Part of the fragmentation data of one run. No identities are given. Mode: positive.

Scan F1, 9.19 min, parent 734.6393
strong (>30%): 734.6326 551.5057
medium (5-30%): 609.2563 461.3585 369.3503 184.0742
weak (<5%): 716.6174 699.6299 641.6283 549.4945 495.4561 461.3825 370.3506 367.3372 337.2540

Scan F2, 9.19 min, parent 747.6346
strong (>30%): 747.6274
medium (5-30%): 687.6386 687.5788 681.6155 640.6297 606.5692 369.3458 184.0739 88.1137
weak (<5%): 711.6500 689.5641 688.5721 687.6031 687.5543 681.6378 679.6044 665.6362 641.6426 524.4808 370.3564 365.2469 328.2750 185.0746 145.1049 102.1292 89.1175 89.0800 88.0789 88.0733 83.0659 69.0479 59.0695 59.0624

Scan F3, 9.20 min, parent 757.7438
strong (>30%): 757.7431 100.1131
medium (5-30%): 697.5914
weak (<5%): 338.2458 337.2432 83.0871

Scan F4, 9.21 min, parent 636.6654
strong (>30%): 636.6656
medium (5-30%): 618.6525 368.3895 268.2993
weak (<5%): 296.3286 286.3109

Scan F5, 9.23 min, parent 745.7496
strong (>30%): 687.5638 184.0731 88.1134 88.0773
medium (5-30%): 687.6119 663.5784 663.5522 604.5408 604.5304 601.5064 573.5019 545.4576 489.3995 475.3496 370.3466

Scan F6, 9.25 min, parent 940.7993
strong (>30%): 940.7917 905.7608
medium (5-30%): 649.5197 623.5060 603.5375 578.5236 577.5189 575.5021
weak (<5%): 579.5250

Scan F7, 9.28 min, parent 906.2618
strong (>30%): 906.2602
medium (5-30%): 429.0893 355.0684 341.0181
weak (<5%): 889.2357 503.1072 415.0385 295.1039 281.0511 267.0002 221.0842 207.0324

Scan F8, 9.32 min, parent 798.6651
strong (>30%): 798.6556 575.5025
medium (5-30%): 525.3941 501.3921 391.2867
weak (<5%): 738.4539 713.5834 527.4048 499.3805 184.0734 161.1328 149.0228

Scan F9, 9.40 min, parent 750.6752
strong (>30%): 750.6652
medium (5-30%): 549.4901 477.3950 451.3810 88.1136
weak (<5%): 577.5189 575.5068 563.5054 561.4877 535.4767 521.4561 505.4274 493.4250 491.4184 479.4104 465.3995 463.3817 453.3936

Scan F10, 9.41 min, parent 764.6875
strong (>30%): 764.6761
medium (5-30%): 579.5345 547.4722 521.4610 519.4439 493.4268 465.3933
weak (<5%): 747.6533 605.5438 578.5270 577.5082 575.4997 553.5208 552.5046 551.5001 549.4887 497.4527 496.4501 495.4441 491.4050 490.3881 467.4093 184.0728 102.1287

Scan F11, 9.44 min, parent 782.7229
strong (>30%): 184.0718
medium (5-30%): 723.4937 599.5014 551.5011 88.1129
weak (<5%): 747.6155

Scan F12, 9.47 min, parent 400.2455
strong (>30%): 88.1135
medium (5-30%): 400.2423 102.1324 74.0985
weak (<5%): 383.2251 271.1530 88.0773

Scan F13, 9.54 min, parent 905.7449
strong (>30%): 897.7307 845.6476 845.6088 820.6557 632.5225 606.5211 577.5231
medium (5-30%): 897.7614 888.7415 888.6048 875.6140 870.7822 846.6283 823.6359 820.6197 649.5159 634.5397 623.5137 623.4838 618.5227 617.5031 606.5969 605.5110 604.5372 603.5348 592.5268 590.5114 589.5323 576.5224 575.4957 574.4993 311.2348 184.0786 88.1134 59.0695 59.0609

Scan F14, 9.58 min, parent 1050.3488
strong (>30%): 1050.3566
medium (5-30%): 88.1138
weak (<5%): 937.5472 369.1055 184.0710

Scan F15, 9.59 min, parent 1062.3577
strong (>30%): 1062.3557
medium (5-30%): 822.6862 821.6380 100.1137
weak (<5%): 896.1949 83.0882

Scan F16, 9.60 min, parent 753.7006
strong (>30%): 578.5234 564.5059 494.4282 480.4126 479.4098 454.3945 453.3954
medium (5-30%): 693.5521 592.5329 577.5188 563.5096 550.4933 549.4861 536.4774 535.4760 522.4631 510.4612 508.4452 507.4377 496.4465 493.4267 482.4284 481.4236 468.4162 467.4097 466.3986
weak (<5%): 736.6660 538.4858 465.3934 88.1123

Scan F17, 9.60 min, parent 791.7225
strong (>30%): 774.6678 576.5079 574.4922 546.4609 518.4290 517.4256 496.4461 495.4416 494.4277 492.4149
medium (5-30%): 756.6642 604.5394 603.5361 602.5231 601.5212 578.5274 575.5056 573.4891 550.4943 549.4871 548.4766 547.4725 545.4563 522.4613 520.4457 519.4412 493.4258 491.4080 490.3979 489.3941 262.2265 261.2204
weak (<5%): 521.4568 468.4146

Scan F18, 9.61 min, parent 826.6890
strong (>30%): 826.6871 603.5377
medium (5-30%): 527.4076 525.3956
weak (<5%): 821.6688 821.6382 809.6905 577.5250 553.4125 529.4318 184.0785 161.1343

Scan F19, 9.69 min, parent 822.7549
strong (>30%): 822.7490
medium (5-30%): 100.1131
weak (<5%): 820.1063 820.0298 805.7871 566.4290 83.0872

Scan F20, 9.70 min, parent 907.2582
strong (>30%): 907.2590
medium (5-30%): 430.0938 429.0826 355.0719
weak (<5%): 849.6946 848.7093 847.6814 847.6390 577.1158 504.1157 415.0330 370.1306 356.0693 342.0207 341.0197 296.1139 295.0913 282.0571 281.0513 267.0052 222.0840 221.0822 207.0325 147.0641 88.1121

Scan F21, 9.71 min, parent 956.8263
strong (>30%): 956.8218
medium (5-30%): 874.6942 88.1127
weak (<5%): 939.8400 939.7695 921.7997 898.7198 898.6971 873.7067 871.6873

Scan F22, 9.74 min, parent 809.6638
strong (>30%): 809.6611
weak (<5%): 807.1212 750.5738 750.5077 626.5647 626.5203 567.4332 185.0726 184.0718 59.0629

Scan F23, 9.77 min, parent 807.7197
strong (>30%): 807.7206
medium (5-30%): 575.5020 547.4755 519.4465 495.4425 493.4263 184.0737 59.0637
weak (<5%): 789.7604 772.6653 757.6577 748.6153 748.5806 742.3685 624.4883 603.5330 602.5224 601.5078 578.5027 577.5156 577.4922 576.5103 575.5212 561.4815 553.4985 551.4880 550.4835 549.4850 548.4710 547.4523 521.4614 510.4550 508.4432 507.4444 491.3963 185.0759

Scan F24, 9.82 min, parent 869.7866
strong (>30%): 852.7153 596.4755 576.5071 575.5033 574.4915 572.4751 548.4757 547.4724
medium (5-30%): 834.7041 624.5071 623.5000 602.5211 601.5178 600.5053 598.4918 597.4879 595.4708 573.4887 571.4725 570.4590 569.4555 550.4888 549.4868 338.2773 337.2740 313.2747 287.2365 285.2422 259.2064
weak (<5%): 866.9615 626.5228 599.5029 288.2412 269.2268 241.1951 203.1782

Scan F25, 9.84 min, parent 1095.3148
strong (>30%): 1095.3169
weak (<5%): 371.0991 59.0702 59.0609

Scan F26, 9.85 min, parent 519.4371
strong (>30%): 519.4367
medium (5-30%): 503.1029 281.0532 263.2468
weak (<5%): 341.0159 147.0601 129.1380 67.0542

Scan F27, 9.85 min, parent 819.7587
strong (>30%): 802.6998 602.5219 576.5062 574.4908 548.4746 546.4594 545.4562 524.4754 522.4587 521.4563 520.4440 519.4408
medium (5-30%): 784.6893 604.5373 601.5187 575.5032 573.4871 550.4902 549.4852 547.4714 523.4714
weak (<5%): 817.1046 263.2365

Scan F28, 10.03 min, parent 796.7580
strong (>30%): 579.5261 578.5241 551.4951 550.4916 523.4638 522.4595 497.4468 496.4443
medium (5-30%): 607.5543 577.5198 553.5096 552.5083 549.4905 525.4779 524.4735 521.4563 495.4398 494.4283
weak (<5%): 779.6989

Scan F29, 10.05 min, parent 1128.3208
strong (>30%): 1128.3154
medium (5-30%): 429.0870 355.0691
weak (<5%): 1111.2930 873.1980 651.1490 577.1251 503.1065 415.0371 369.1229 341.0163 295.1036 281.0508 267.0014 221.0840 207.0321

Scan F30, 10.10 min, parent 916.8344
strong (>30%): 916.8264 88.1136
medium (5-30%): 603.5349
weak (<5%): 899.7690 601.5186 88.0760

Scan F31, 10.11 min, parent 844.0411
strong (>30%): 826.8118 575.4928

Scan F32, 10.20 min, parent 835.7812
strong (>30%): 576.5076 575.5039 562.4917 561.4875 538.4921 537.4884 536.4760
medium (5-30%): 818.7350 590.5234 589.5227 578.5218 577.5191 564.5067 563.5035 550.4918 549.4869 548.4740 547.4730 535.4725

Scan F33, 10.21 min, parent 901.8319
strong (>30%): 884.7713 605.5426 604.5312 603.5269 602.5182 601.5115 600.5064
medium (5-30%): 866.7583 628.5311 627.5269 626.5209 606.5458 599.5001 578.5139 577.5089 576.5056
weak (<5%): 883.7669

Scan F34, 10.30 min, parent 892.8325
strong (>30%): 892.8269
medium (5-30%): 88.1135
weak (<5%): 875.7764 857.7525 857.6940 827.6693 827.6514 636.6276 621.5100 619.5334 605.5462 603.5486 579.5546 579.5325 578.5135 577.5132 576.5068 575.5065 551.4980 264.2680 88.0791

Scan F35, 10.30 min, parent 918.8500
strong (>30%): 918.8408 88.1134
medium (5-30%): 614.8954 613.8926
weak (<5%): 612.8834 88.0762

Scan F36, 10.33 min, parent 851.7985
strong (>30%): 578.5155 577.5115 576.5094 553.5128 552.5052
medium (5-30%): 580.5361 579.5273 575.5087 554.5152 551.4998 550.4837 549.4922
weak (<5%): 606.5499 604.5450

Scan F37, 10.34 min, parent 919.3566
strong (>30%): 919.3565 614.8962 613.8925
medium (5-30%): 615.9019 612.8876

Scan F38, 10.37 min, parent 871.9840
strong (>30%): 854.8271 854.7344 784.5871 600.5078 599.5111 598.4904 576.5044 574.4849 573.4838 572.5874
medium (5-30%): 855.7267 601.5327 600.6053 598.4786 597.5067 597.4847 576.5258 575.5252 575.5020 575.4811 574.5156 573.4991 572.4919 572.4608 265.2634 184.0716
weak (<5%): 266.2770

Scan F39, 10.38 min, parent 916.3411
strong (>30%): 916.3403 612.8869 611.8798
medium (5-30%): 613.8920 610.8732
weak (<5%): 614.8966

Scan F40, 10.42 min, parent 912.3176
strong (>30%): 912.3176 905.7604 591.5355
medium (5-30%): 895.8037 895.7571 894.8629 625.5103 612.8954 610.8724 609.8620 608.8547 607.8527 601.5176 287.2350
weak (<5%): 894.9112 649.5365 639.5403 625.5439 614.6312 613.8813 613.5062 611.8908 611.8774 606.8585 599.4752 203.1857

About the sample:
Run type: pooled QC
Method: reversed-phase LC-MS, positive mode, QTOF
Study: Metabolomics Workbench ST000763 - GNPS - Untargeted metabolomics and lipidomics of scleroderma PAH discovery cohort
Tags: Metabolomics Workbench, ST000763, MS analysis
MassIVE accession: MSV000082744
